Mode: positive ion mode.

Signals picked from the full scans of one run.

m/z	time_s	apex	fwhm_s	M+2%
186.956	741	1.9e1	6	-
410.356	741	8.1e0	7	-
111.524	742	3.4e1	11	-
142.990	742	1.1e1	5	-
140.959	742	9.8e0	8	-
335.267	743	2.1e1	10	-
241.894	743	1.6e1	4	-
130.973	743	1.2e1	5	-
600.482	743	8.1e0	9	-
158.005	744	1.8e1	9	-
125.969	745	1.1e1	12	-
130.970	746	1.4e1	5	-
144.987	746	1.0e1	8	-
480.309	747	1.9e1	5	-
111.987	747	8.9e0	7	-
182.964	748	1.8e1	5	-
184.991	749	4.5e1	16	-
113.970	749	3.5e1	21	-
269.236	749	1.7e1	8	-
115.969	750	3.0e1	74	-
141.958	750	2.6e1	5	-
145.958	751	1.6e1	4	-
223.994	751	1.3e1	8	-
169.982	751	8.1e0	5	-
141.986	752	2.4e1	5	-
142.996	752	1.5e1	3	-
149.027	752	2.5e1	9	-
128.959	752	1.8e1	5	-
138.986	752	1.1e1	5	-
473.348	752	9.1e0	5	-
241.891	753	1.9e1	3	-
301.150	753	1.3e1	3	-
158.967	753	4.7e1	19	-
117.964	753	1.1e1	3	-
144.992	754	1.5e1	4	-
128.955	755	1.8e1	6	-
556.458	755	1.2e1	7	-
114.017	755	8.9e0	13	-
241.894	755	1.7e1	2	-
380.335	755	8.1e0	3	-
142.994	756	1.4e1	3	-
523.361	756	1.1e1	4	-
112.520	757	2.9e1	27	-
473.363	757	1.4e1	4	-
117.959	757	9.1e0	3	-
101.012	757	8.6e0	7	-
468.395	757	2.3e1	11	-
101.511	757	1.1e1	6	-
473.350	758	1.6e1	3	-
512.414	758	1.5e1	5	-
336.291	758	1.0e1	3	-
184.993	759	4.1e1	9	-
424.357	759	1.4e1	5	-
130.970	760	1.3e1	5	-
141.991	760	2.7e1	5	-
113.967	761	3.6e1	21	-
223.998	761	1.5e1	13	-
512.426	761	1.2e1	6	-
517.384	761	1.2e1	4	-
241.896	762	1.8e1	3	-
117.966	762	1.5e1	6	-
155.000	762	1.3e1	4	-
182.972	763	3.2e1	15	-
114.018	763	8.1e0	8	-
429.326	763	2.3e1	4	-
111.523	764	4.4e1	30	-
100.014	764	1.6e1	19	-
407.351	764	9.1e0	4	-
243.888	765	2.1e1	7	-
158.007	765	1.8e1	18	-
178.996	766	9.2e0	8	-
112.521	768	3.1e1	9	-
165.992	769	1.8e1	5	-
101.512	769	1.2e1	11	-
141.967	770	3.1e1	6	-
424.366	770	1.7e1	9	-
158.968	770	4.6e1	17	-
143.964	770	4.3e1	16	-
429.325	770	2.8e1	11	-
101.070	770	2.0e1	6	-
115.967	771	2.6e1	4	42
111.521	771	3.7e1	4	-
141.990	772	3.3e1	4	-
130.973	772	1.0e1	4	-
110.020	773	3.5e1	13	-
363.314	773	1.3e1	8	-
407.343	773	1.3e1	5	-
145.961	774	1.9e1	10	-
100.015	774	1.5e1	3	-
468.407	774	1.4e1	5	-
563.210	774	1.0e1	3	-
165.991	774	2.1e1	4	-
509.304	775	3.3e1	8	-
531.279	775	1.5e1	8	-
182.195	775	9.1e0	6	-
178.999	775	1.0e1	6	-
101.076	776	1.6e1	7	-
385.300	777	1.9e1	10	-
158.008	777	1.5e1	8	-
114.016	777	9.1e0	5	-
182.970	778	3.5e1	6	-
149.027	778	1.0e1	10	-
184.990	778	4.5e1	21	-
186.988	779	2.8e1	3	-
125.969	779	1.0e1	4	-
531.270	780	1.3e1	3	-
491.284	780	1.3e1	5	-
114.019	781	1.4e1	7	-
313.914	782	1.1e1	4	-
140.998	783	3.3e1	9	-
182.968	783	2.9e1	6	-
465.220	783	9.1e0	8	-
125.971	783	8.1e0	3	-
186.990	784	2.0e1	6	-
137.969	784	1.7e1	6	-
101.012	784	8.1e0	5	-
144.987	785	1.4e1	10	-
711.491	785	1.3e1	4	-
364.342	785	1.2e1	3	-
891.548	785	9.1e0	2	-
113.019	786	2.9e1	47	-
245.884	786	1.2e1	4	-
141.972	786	3.9e1	5	-
158.967	786	2.7e1	9	-
101.072	786	1.9e1	7	-
128.954	786	1.1e1	4	-
711.474	786	1.0e1	4	-
184.991	787	4.8e1	11	-
142.994	787	1.4e1	5	-
154.967	787	1.1e1	5	-
153.961	787	8.8e0	5	-
256.921	787	1.1e1	8	-
284.914	787	1.1e1	5	-
115.969	788	3.5e1	28	-
223.993	788	1.9e1	9	-
353.275	788	2.8e1	4	-
113.969	788	2.8e1	20	-
340.369	789	1.1e1	3	-
143.965	789	4.7e1	27	-
186.977	789	2.6e1	5	-
114.016	789	1.1e1	3	-
101.509	790	1.3e1	8	-
137.965	791	1.0e1	5	-
313.912	792	1.3e1	16	-
385.292	792	1.3e1	5	-
137.969	792	1.3e1	8	-
101.017	792	9.1e0	5	-
165.994	792	1.6e1	6	-
128.955	793	1.7e1	8	-
100.013	793	1.8e1	41	-
141.964	794	2.6e1	6	-
340.367	794	1.1e1	6	-
142.990	795	1.8e1	5	-
182.972	796	3.0e1	6	-
223.996	796	2.3e1	17	-
417.248	796	2.3e1	14	-
145.956	796	2.3e1	3	-
207.032	796	9.1e0	3	-
241.891	797	2.3e1	9	-
158.007	797	1.1e1	5	-
117.964	797	1.8e1	5	-
101.071	797	1.4e1	4	-
141.990	798	3.6e1	7	-
156.993	798	1.3e1	6	-
338.278	798	1.2e1	8	-
140.955	798	1.1e1	4	-
418.251	798	9.1e0	3	-
435.255	799	2.0e1	7	-
125.969	799	1.3e1	5	-
186.983	800	3.3e1	5	-
243.893	800	3.2e1	18	-
113.966	800	2.6e1	12	-
531.391	800	1.1e1	2	-
143.964	800	4.8e1	13	-
158.968	800	3.3e1	5	-
101.074	800	1.7e1	15	-
337.281	801	4.6e1	4	-
178.998	801	9.2e0	5	-
353.274	801	1.1e1	6	-
141.961	802	2.9e1	13	-
128.955	803	1.1e1	9	-
141.992	804	3.5e1	4	-
115.968	804	2.8e1	16	-
154.972	805	1.3e1	6	-
223.992	805	1.8e1	9	-
138.979	805	9.7e0	9	-
245.884	806	2.2e1	5	-
101.510	807	1.3e1	16	-
526.442	807	1.2e1	4	-
112.520	807	3.1e1	38	-
245.891	807	1.7e1	5	-
101.011	808	1.1e1	6	-
340.371	808	1.0e1	5	-
443.346	809	1.2e1	4	-
509.295	809	8.4e0	4	-
241.887	809	2.2e1	6	-
435.266	809	9.1e0	6	-
101.072	810	2.3e1	7	-
337.279	810	3.0e1	5	-
113.969	810	2.6e1	27	-
639.162	810	1.6e1	4	-
182.969	811	3.7e1	10	-
537.195	811	2.0e1	9	-
101.075	811	1.6e1	9	-
483.273	811	3.6e1	4	-
141.991	811	3.6e1	5	-
438.389	812	1.5e1	4	-
338.287	812	9.1e0	7	-
284.919	813	1.4e1	6	-
138.978	813	9.1e0	4	-
483.280	814	4.8e1	13	-
313.921	814	1.5e1	7	-
364.348	814	1.2e1	3	-
271.102	814	2.2e1	4	-
578.206	814	1.6e1	4	-
302.983	815	4.2e1	6	-
302.989	815	3.7e1	7	-
243.895	815	3.1e1	3	-
117.966	815	1.4e1	7	-
438.400	815	9.1e0	2	-
466.267	816	3.9e1	5	-
101.506	816	1.1e1	5	-
641.139	816	9.1e0	6	-
337.277	816	3.1e1	4	-
165.990	816	1.7e1	5	-
137.971	816	1.2e1	5	-
965.545	817	2.0e1	5	-
142.996	817	1.4e1	5	-
270.101	817	3.7e1	11	-
537.203	818	2.0e1	6	-
482.394	818	8.3e0	6	-
141.988	819	3.4e1	5	-
270.602	819	1.4e1	7	-
158.008	819	1.0e1	6	-
115.972	819	2.6e1	4	-
156.989	819	1.5e1	2	-
291.615	820	1.5e1	4	-
313.271	820	1.5e1	4	-
141.985	821	4.4e1	7	-
245.889	821	1.5e1	5	-
115.969	821	2.7e1	6	-
337.282	821	2.5e1	8	-
540.196	821	1.6e1	3	-
114.019	821	1.0e1	3	-
182.970	822	3.8e1	16	-
541.194	822	2.7e1	11	-
140.964	822	9.0e0	5	-
186.983	822	3.6e1	11	-
304.980	822	1.7e1	7	-
284.915	823	1.7e1	4	-
291.620	823	1.1e1	6	-
965.543	823	1.0e1	3	-
570.456	823	9.1e0	6	-
141.002	824	3.5e1	13	-
438.388	824	1.1e1	4	-
137.968	824	1.1e1	5	-
153.967	824	1.0e1	3	-
158.965	825	2.8e1	5	-
165.996	826	1.4e1	3	-
336.334	826	2.0e1	6	-
525.376	826	1.4e1	3	-
101.013	826	9.5e0	5	-
791.600	826	9.1e0	5	-
243.888	827	3.8e1	3	-
524.379	827	2.0e1	3	-
241.897	827	1.8e1	5	-
140.999	827	3.7e1	5	-
101.074	827	1.4e1	7	-
141.966	828	2.0e1	2	-
113.966	829	2.0e1	10	-
429.330	829	1.6e1	3	-
751.532	829	1.2e1	5	-
167.988	829	9.1e0	5	-
100.963	830	9.8e0	11	-
517.385	830	9.1e0	3	-
101.077	831	2.0e1	7	-
468.398	831	1.3e1	6	-
128.955	831	1.1e1	6	-
795.543	831	9.1e0	4	-
143.966	832	5.0e1	15	-
702.551	832	1.1e1	5	-
115.968	833	3.1e1	6	-
241.895	833	2.3e1	8	-
145.958	833	2.8e1	15	-
337.286	833	1.9e1	4	-
144.991	833	1.3e1	7	-
156.997	834	1.0e1	5	-
125.970	834	1.3e1	3	-
117.963	834	1.3e1	6	-
140.998	835	4.6e1	18	-
284.920	835	2.0e1	14	-
165.994	835	1.6e1	9	-
554.569	835	9.1e0	3	-
101.012	835	1.1e1	6	-
243.894	836	4.1e1	6	-
113.968	837	1.7e1	6	-
114.017	837	1.1e1	13	-
443.350	837	9.1e0	4	-
311.263	838	1.4e1	5	-
256.922	838	1.2e1	3	-
573.503	838	9.1e0	3	-
115.971	838	2.8e1	5	-
101.072	838	2.4e1	5	-
156.994	838	1.5e1	5	-
154.977	838	8.3e0	5	-
158.967	839	1.9e1	6	-
658.519	839	1.5e1	7	-
138.975	839	1.4e1	4	-
417.247	839	1.0e1	7	-
137.965	840	9.9e0	4	-
141.002	841	4.4e1	4	-
138.981	841	1.8e1	8	-
241.889	841	2.6e1	3	-
142.995	844	2.4e1	5	-
263.242	844	2.4e1	3	-
790.604	844	1.5e1	8	-
839.559	844	1.1e1	5	-
526.433	844	9.5e0	3	-
142.991	844	2.3e1	14	-
256.922	844	1.6e1	4	-
186.986	845	3.2e1	4	-
165.995	845	1.9e1	10	-
263.252	845	1.6e1	4	-
144.984	846	2.0e1	5	-
101.510	846	1.7e1	12	-
352.323	846	1.6e1	5	-
380.333	846	9.1e0	7	-
145.962	846	2.4e1	7	-
417.250	846	9.1e0	5	-
337.273	847	1.5e1	4	-
422.387	847	1.0e1	7	-
112.972	848	1.1e1	7	-
100.957	848	1.0e1	8	-
335.158	848	3.1e1	4	-
138.985	848	1.3e1	4	-
125.974	848	9.1e0	5	-
241.887	849	2.1e1	3	-
113.969	849	1.4e1	10	-
258.906	850	1.2e1	4	-
576.552	850	8.8e0	10	-
142.992	851	1.8e1	2	-
158.964	851	1.7e1	9	-
141.003	852	3.7e1	2	-
182.969	852	3.5e1	5	-
141.961	853	2.0e1	4	-
114.019	853	1.1e1	8	-
243.888	853	4.3e1	4	-
614.502	854	1.5e1	7	-
223.996	854	2.7e1	7	-
733.459	854	2.6e1	6	-
100.013	854	2.6e1	12	-
384.703	854	9.1e0	8	-
245.887	855	2.3e1	11	-
113.018	855	4.0e1	72	-
711.482	856	3.7e1	3	-
549.425	856	3.0e1	3	-
384.196	856	2.4e1	8	-
158.970	856	2.0e1	7	-
385.699	856	9.1e0	3	-
384.201	856	2.8e1	5	-
562.529	856	9.3e0	8	-
526.442	857	1.2e1	10	-
634.640	857	1.0e1	3	-
633.422	857	4.4e1	5	-
617.431	857	3.5e1	5	-
165.994	857	2.1e1	12	-
113.964	857	1.6e1	11	-
581.403	857	1.0e1	4	-
599.424	858	2.9e1	5	-
284.914	858	2.1e1	6	-
158.965	858	1.6e1	3	-
117.964	858	1.4e1	4	-
291.895	858	1.1e1	3	-
100.961	858	1.1e1	4	-
575.424	858	8.2e0	6	-
146.983	858	1.1e1	5	-
466.445	858	1.1e1	10	-
573.413	859	1.2e1	5	-
566.560	859	1.0e1	7	-
492.472	859	9.1e0	5	-
241.891	859	2.2e1	4	-
245.891	859	2.2e1	6	-
112.520	860	3.7e1	59	-
144.989	860	1.6e1	3	-
185.993	860	1.0e1	6	-
284.922	860	2.4e1	5	-
183.963	860	9.1e0	8	-
482.404	861	9.1e0	10	-
571.480	861	1.1e1	5	-
540.556	861	9.1e0	6	-
634.624	861	9.1e0	5	-
186.987	862	3.9e1	9	-
141.988	862	5.2e1	21	-
839.496	862	1.0e1	5	-
243.889	863	4.7e1	7	-
182.970	863	3.0e1	6	-
223.993	863	2.6e1	9	-
241.893	864	1.9e1	3	-
158.969	864	1.9e1	7	-
443.337	864	1.5e1	6	-
